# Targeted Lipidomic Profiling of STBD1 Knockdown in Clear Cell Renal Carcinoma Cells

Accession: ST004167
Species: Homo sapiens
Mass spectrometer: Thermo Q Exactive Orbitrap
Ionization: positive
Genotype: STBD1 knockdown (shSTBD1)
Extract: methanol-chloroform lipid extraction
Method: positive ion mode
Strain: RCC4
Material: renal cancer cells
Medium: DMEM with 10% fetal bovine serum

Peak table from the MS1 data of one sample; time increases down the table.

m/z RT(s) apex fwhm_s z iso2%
299.2215 463 3.6e4 36 - -
720.4945 463 3.4e4 6 - -
664.4580 463 3.3e4 23 - -
285.2422 463 3.3e4 23 - -
217.1949 463 3.2e4 23 - -
225.1483 463 3.1e4 6 - -
352.8976 463 3.1e4 63 - -
227.2002 463 3.0e4 23 - -
257.1743 463 2.4e4 21 - -
352.2458 463 2.4e4 65 - -
584.5614 465 6.1e5 8 1 -
896.5387 465 1.2e5 10 1 -
674.5564 465 8.7e4 6 - -
1087.6861 465 7.1e4 8 - -
396.4197 465 6.9e4 7 - -
845.5297 465 6.3e4 20 - -
223.1691 465 5.5e4 97 - -
879.6209 465 5.3e4 13 2 -
281.2473 465 4.4e4 11 - -
228.2319 465 4.3e4 21 - -
255.2316 465 4.0e4 64 - -
280.2352 465 3.4e4 13 - -
408.3686 465 3.4e4 29 - -
239.1639 465 2.8e4 31 - -
330.3364 465 2.7e4 31 - -
298.2738 465 2.5e4 13 - -
254.2475 465 2.5e4 13 - -
297.2059 465 2.5e4 28 - -
488.3950 465 2.4e4 86 - -
664.5277 466 2.6e5 16 1 -
797.5305 466 2.4e5 18 1 -
792.5752 466 1.8e5 11 1 -
819.5125 466 1.7e5 10 1 21
887.5054 466 5.9e4 15 - -
540.5353 466 5.0e4 23 1 -
1231.7584 466 4.5e4 13 1 -
1226.8069 466 3.7e4 13 - -
758.5604 468 2.5e5 16 1 -
846.5244 468 1.1e5 11 1 -
688.5240 468 3.2e4 23 - -
886.5081 468 2.9e4 13 - -
778.5359 470 6.9e5 11 1 -
520.5090 470 3.0e5 7 - -
1006.6677 470 2.8e5 7 1 -
554.5872 470 1.1e5 8 - -
538.5196 470 1.0e5 8 - -
794.5095 470 7.3e4 13 1 -
686.5095 470 6.9e4 15 1 -
715.5114 470 5.6e4 18 - -
459.2490 470 4.7e4 16 - -
808.5094 470 4.4e4 10 1 -
473.2649 470 4.2e4 15 - -
858.1100 470 4.2e4 11 - -
746.5117 470 4.0e4 15 - -
584.4738 470 3.0e4 97 - -
265.2523 470 2.7e4 24 - -
684.2031 470 2.6e4 15 - -
740.5213 471 4.6e5 19 - -
693.6006 471 2.3e5 6 1 -
675.5897 471 1.1e5 6 - -
769.5543 471 6.4e4 8 - -
460.2691 471 6.3e4 16 - -
502.3165 471 5.2e4 16 - -
912.4720 471 4.0e4 10 - -
488.3008 471 3.7e4 18 - -
658.5105 471 3.4e4 15 - -
552.5721 471 3.2e4 8 - -
483.4086 471 3.1e4 28 - -
527.4351 471 2.9e4 34 - -
836.0964 471 2.8e4 13 - -
569.5414 473 6.1e5 8 - -
854.5129 473 2.3e5 10 1 12
843.6812 473 1.9e5 8 1 -
346.3331 473 1.5e5 8 - -
668.5463 473 1.5e5 8 1 -
1528.0777 473 1.3e5 6 1 -
763.5368 473 1.3e5 8 - -
1506.0989 473 1.2e5 8 1 -
299.2579 473 1.2e5 10 - -
1550.0611 473 1.1e5 7 1 -
829.6653 473 1.1e5 8 1 -
760.4904 473 1.1e5 7 - -
780.5113 473 1.0e5 8 1 -
722.5537 473 9.5e4 6 - -
922.5002 473 9.3e4 8 - -
787.6166 473 8.5e4 6 1 -
848.4955 473 8.0e4 8 1 -
884.6074 473 7.5e4 8 - -
844.4840 473 7.4e4 10 1 57
230.2477 473 5.3e4 31 - -
734.5680 473 5.0e4 6 - -
773.6032 473 5.0e4 6 - -
395.9065 473 4.1e4 8 - -
516.3325 473 3.9e4 16 - -
227.1274 473 3.8e4 24 - -
249.1846 473 3.8e4 19 - -
1561.0656 473 3.5e4 8 - -
776.5213 473 3.3e4 6 - -
871.5019 473 3.2e4 8 - -
429.4048 473 3.1e4 24 - -
594.5247 473 3.1e4 6 - -
876.6688 473 3.0e4 13 - -
443.4211 473 2.9e4 13 - -
832.5224 473 2.4e4 8 - -
738.5067 475 5.5e5 8 1 -
740.5642 475 4.1e5 6 1 -
686.5566 475 2.6e5 8 1 -
724.5129 475 1.1e5 5 - -
777.6118 475 8.0e4 8 1 -
712.5248 475 6.2e4 13 - -
786.6012 475 5.6e4 8 - -
428.3847 475 5.5e4 19 - -
454.2325 475 5.3e4 142 - -
916.4819 475 4.5e4 10 - -
782.4717 475 4.4e4 7 - -
228.1046 475 4.1e4 23 - -
252.2035 475 3.7e4 10 - -
271.1899 475 2.8e4 13 - -
576.4183 475 2.5e4 11 - -
878.5717 475 2.4e4 11 - -
651.5349 476 4.6e5 8 1 -
526.5197 476 1.9e5 8 1 -
928.5911 476 1.9e5 8 1 -
911.5650 476 1.5e5 8 1 -
933.5468 476 1.5e5 8 1 24
1238.8320 476 1.4e5 6 - -
412.4148 476 1.3e5 6 - -
718.5832 476 1.1e5 8 - -
1237.8259 476 1.1e5 8 - -
1252.8460 476 8.7e4 6 - -
840.6123 476 7.3e4 10 1 -
691.5747 476 7.1e4 11 1 -
556.5298 476 6.6e4 8 - -
862.5925 476 5.5e4 6 - -
662.5122 476 3.6e4 13 - -
990.4869 476 3.5e4 10 - -
614.4092 476 2.8e4 15 - -
873.5419 476 2.6e4 13 - -
1215.7700 478 3.2e5 6 1 38
1210.8145 478 2.7e5 8 1 37
1231.7436 478 1.6e5 6 1 -
574.4809 478 5.4e4 6 - -
768.4959 478 2.6e4 15 - -
551.5034 480 1.2e5 8 1 -
833.5176 480 3.1e4 10 - -
786.5035 481 1.9e5 6 - -
808.4849 481 1.3e5 7 1 -
753.5234 483 1.2e5 16 - -
658.4786 483 1.1e5 6 - -
569.5982 484 3.2e5 6 1 -
714.5078 484 2.3e5 9 - -
861.5338 484 1.8e5 8 - -
1407.1466 486 6.3e5 6 - -
703.6569 486 4.6e5 8 - -
775.5485 486 3.9e5 8 - -
786.5391 486 2.7e5 8 - -
619.1186 486 2.4e5 5 - -
831.5677 486 1.5e5 6 - -
379.3539 487 6.6e5 8 - -
636.4965 487 4.8e5 14 1 -
820.5848 487 4.5e5 18 1 -
858.6016 487 4.3e5 12 - -
908.6163 487 3.9e5 12 - -
690.5424 487 3.9e5 15 - -
453.2290 487 3.4e5 155 - -
783.5164 487 2.7e5 11 - -
439.2132 487 2.4e5 17 - -
678.5079 487 1.2e5 8 - -
859.5302 489 6.1e5 9 - -
338.3412 489 5.3e5 17 1 -
676.5260 489 2.8e5 11 - -
282.2787 489 1.9e5 13 - -
352.1080 489 1.8e5 15 - -
721.5844 489 1.6e5 6 - -
673.7008 490 3.2e5 6 - -
381.3146 490 1.6e5 9 - -
663.4537 490 1.2e5 14 - -
738.5780 492 6.1e5 6 - -
1413.0705 492 5.8e5 7 - -
383.3305 492 5.5e5 10 - -
739.7189 492 5.2e5 6 - -
1444.1778 492 4.5e5 6 1 -
716.5612 492 3.7e5 10 - -
752.5210 492 3.2e5 28 - -
737.5757 492 2.9e5 6 - -
760.5917 492 1.9e5 7 - -
327.2525 492 1.9e5 15 - -
720.5455 492 1.6e5 14 - -
707.4759 493 5.3e5 6 - -
772.9946 493 4.6e5 6 - -
676.4775 493 4.4e5 6 - -
776.6049 493 3.7e5 7 - -
341.3047 493 3.3e5 10 - -
774.0676 493 3.3e5 6 - -
427.2514 493 1.9e5 6 - -
279.2314 493 1.6e5 49 - -
759.6223 495 5.6e5 7 - -
1027.6969 495 5.4e5 4 - -
913.5794 495 4.5e5 6 - -
517.5318 495 4.4e5 6 - -
540.5350 495 3.4e5 6 - -
931.6101 495 3.4e5 4 - -
828.6153 495 3.2e5 12 - -
1048.6741 495 2.9e5 7 - -
539.5141 496 3.5e5 6 - -
1438.0848 496 2.7e5 7 1 -
796.5066 498 3.5e5 13 1 -
751.5723 498 3.1e5 8 1 -
1460.0655 498 2.1e5 6 - -
1493.1787 498 1.9e5 6 - -
510.4882 499 6.0e5 6 1 -
540.1599 499 5.8e5 8 1 -
839.5131 499 2.4e5 12 1 -
890.5113 499 1.8e5 11 1 -
1462.0725 499 1.6e5 6 - -
790.6079 499 1.5e5 8 - -
491.4432 499 1.3e5 6 - -
754.6076 499 9.4e4 15 - -
270.2140 499 7.0e4 6 - -
755.0374 501 6.2e5 8 - -
1486.0828 501 5.7e5 9 1 49
1464.0999 501 5.5e5 11 1 33
739.5999 501 5.4e5 9 1 -
519.1391 501 4.4e5 6 1 30
812.4947 501 3.8e5 8 1 38
731.5540 501 3.8e5 9 - -
733.4894 501 1.9e5 11 - -
503.1074 501 1.8e5 6 - -
678.5428 501 1.8e5 11 1 -
551.5032 501 1.5e5 8 - -
1120.3102 501 1.4e5 9 2 -
816.5066 501 8.4e4 9 - -
283.2263 501 6.7e4 28 - -
466.5348 502 5.7e5 6 1 -
762.5278 504 3.7e5 11 1 -
1513.1005 504 2.4e5 17 1 83
872.5389 504 2.2e5 8 1 -
779.5438 504 1.9e5 12 - -
866.6280 504 1.4e5 8 - -
708.5125 504 1.3e5 10 - -
687.1833 504 9.9e4 6 - -
255.2312 504 6.7e4 31 - -
687.5591 505 6.6e5 6 - -
732.4858 505 4.5e5 17 - -
884.6170 505 3.7e5 8 1 -
814.5711 505 2.9e5 11 1 -
766.4777 505 2.5e5 8 - -
736.5646 505 2.5e5 17 - -
1477.0425 505 2.4e5 6 - -
707.8531 505 2.4e5 9 - -
820.5252 505 2.1e5 8 - -
768.0457 505 1.9e5 17 - -
1563.1152 505 1.8e5 6 - -
1158.8271 505 1.8e5 9 - -
1133.8190 505 9.6e4 10 - -
704.5256 505 9.0e4 25 - -
796.5860 507 4.6e5 12 1 -
1503.0574 507 2.2e5 6 - -
581.4936 507 1.8e5 6 - -
846.5408 507 1.6e5 15 1 -
708.8068 507 1.4e5 7 - -
757.5137 507 1.2e5 14 - -
384.3466 507 7.8e4 9 - -
239.1484 507 5.9e4 23 - -
664.4917 509 2.4e5 7 - -
787.0531 509 1.2e5 9 - -
468.3897 509 9.3e4 28 - -
570.4579 509 6.9e4 23 - -
886.6229 510 6.3e5 7 1 -
1530.1341 510 4.9e5 7 1 -
1490.1160 510 3.6e5 14 1 47
838.5594 510 2.4e5 9 1 -
502.4980 510 1.6e5 6 - -
1566.1451 510 1.3e5 9 1 -
395.4049 510 1.1e5 28 - -
492.5501 511 2.3e5 6 - -
1505.1218 511 1.7e5 6 - -
785.9948 511 1.6e5 12 - -
641.6554 511 1.5e5 6 - -
816.6223 511 1.3e5 14 - -
910.6329 511 8.6e4 7 - -
742.5738 513 5.2e5 10 1 -
758.4982 513 3.2e5 18 - -
1463.1541 513 1.5e5 6 - -
759.4812 513 8.1e4 7 - -
265.2158 513 5.7e4 14 - -
1516.1306 514 3.1e5 15 1 42
795.5600 514 2.9e5 8 - -
812.5557 514 2.8e5 11 - -
1512.0992 514 2.5e5 18 - -
1485.1362 514 2.2e5 6 - -
757.5670 514 1.9e5 8 - -
759.6444 514 1.8e5 12 - -
882.5981 514 1.6e5 11 1 -
924.5703 514 8.4e4 8 - -
663.4536 514 7.8e4 21 - -
311.2213 514 6.5e4 17 - -
1538.1160 516 3.0e5 11 1 -
736.5861 516 1.9e5 12 - -
313.2734 516 1.9e5 17 - -
916.5251 516 1.6e5 6 - -
712.4889 516 1.5e5 11 1 -
698.5122 516 1.2e5 11 - -
549.4881 516 8.4e4 11 - -
556.5303 516 6.9e4 11 - -
861.6196 518 3.2e5 12 1 -
838.5107 518 2.2e5 9 - -
746.5101 518 1.3e5 6 1 -
840.5110 518 1.2e5 9 - -
704.5546 518 1.0e5 9 - -
384.3465 518 7.3e4 14 - -
1172.3414 518 6.9e4 8 2 -
889.5800 519 3.9e5 8 1 -
781.0530 519 2.4e5 11 - -
1564.1274 519 1.9e5 13 - -
591.5357 519 1.4e5 12 - -
842.5687 519 1.3e5 11 - -
790.8061 519 8.5e4 13 - -
295.2265 519 8.5e4 32 - -
355.2837 519 7.9e4 14 - -
1159.8357 519 7.2e4 17 2 -
512.4163 519 6.7e4 13 - -
288.9217 519 5.9e4 9 - -
906.6065 521 4.4e5 8 1 -
816.5889 521 4.4e5 11 1 -
911.5624 521 3.5e5 8 1 21
820.5844 521 2.7e5 9 - -
762.5035 521 1.8e5 6 - -
784.4880 521 1.6e5 8 - -
749.5718 521 1.5e5 9 - -
1078.6551 521 1.2e5 8 - -
1568.1613 521 1.0e5 9 - -
726.5878 521 8.6e4 6 - -
313.2370 521 5.2e4 14 - -
822.5419 522 5.6e5 8 1 24
794.0612 522 3.7e5 9 - -
842.6281 522 2.6e5 8 1 -
807.0686 522 2.5e5 6 - -
864.5251 522 1.9e5 10 - -
518.5663 522 1.7e5 6 - -
1543.1493 522 1.5e5 14 - -
864.6093 522 1.4e5 6 - -
846.6007 522 1.4e5 9 1 -
891.5447 522 1.3e5 11 - -
1591.1471 522 8.5e4 8 - -
340.2925 522 5.9e4 8 - -
738.5046 524 3.3e5 8 1 -
739.5722 524 3.3e5 9 1 -
865.5292 524 2.3e5 14 1 -
868.6411 524 1.4e5 6 - -
899.5587 524 7.3e4 14 - -
788.5174 525 4.7e5 8 1 -
712.5249 525 4.6e5 8 - -
512.5039 525 3.2e5 8 - -
625.5196 525 1.5e5 8 1 -
590.5988 525 8.1e4 6 - -
241.2157 525 5.2e4 11 - -
252.2033 525 5.0e4 10 - -
293.2104 525 4.3e4 6 - -
518.9607 527 1.8e5 6 - -
795.5993 529 1.7e5 8 - -
776.0981 530 5.6e5 15 - -
1559.1767 530 3.6e5 9 - -
297.2423 530 2.3e5 185 - -
1520.1424 530 1.6e5 13 1 -
575.5037 530 1.4e5 15 - -
1523.1164 532 5.6e5 9 1 -
1561.1883 532 4.2e5 6 - -
1511.1742 532 4.0e5 7 1 -
341.3048 532 3.8e5 19 - -
718.5291 532 3.3e5 8 - -
1563.2040 532 3.1e5 7 - -
1536.1755 532 1.8e5 10 - -
632.6689 533 7.1e5 7 - -
751.6006 533 6.5e5 9 - -
618.6523 533 5.0e5 7 - -
788.5542 533 3.7e5 10 - -
339.2891 533 3.1e5 20 - -
780.5891 533 2.5e5 10 - -
818.5684 533 2.4e5 20 - -
887.6339 533 1.8e5 13 - -
575.5859 535 6.5e5 7 - -
569.5037 535 5.4e5 9 - -
1148.8821 535 4.0e5 7 - -
1445.1618 535 2.4e5 7 - -
848.6149 535 2.3e5 12 - -
612.5926 535 2.2e5 6 - -
506.4930 536 6.5e5 6 - -
524.5035 536 2.7e5 4 - -
1527.1496 536 2.1e5 6 - -
811.6668 536 1.5e5 15 - -
1477.1775 537 6.8e5 6 1 -
796.5270 537 2.8e5 9 1 -
845.5903 537 2.0e5 25 - -
833.5529 537 1.7e5 12 - -
383.3307 537 1.6e5 28 - -
282.2789 537 1.1e5 23 - -
286.2375 537 9.7e4 9 - -
655.5662 539 3.2e5 6 1 -
764.5208 539 2.3e5 9 - -
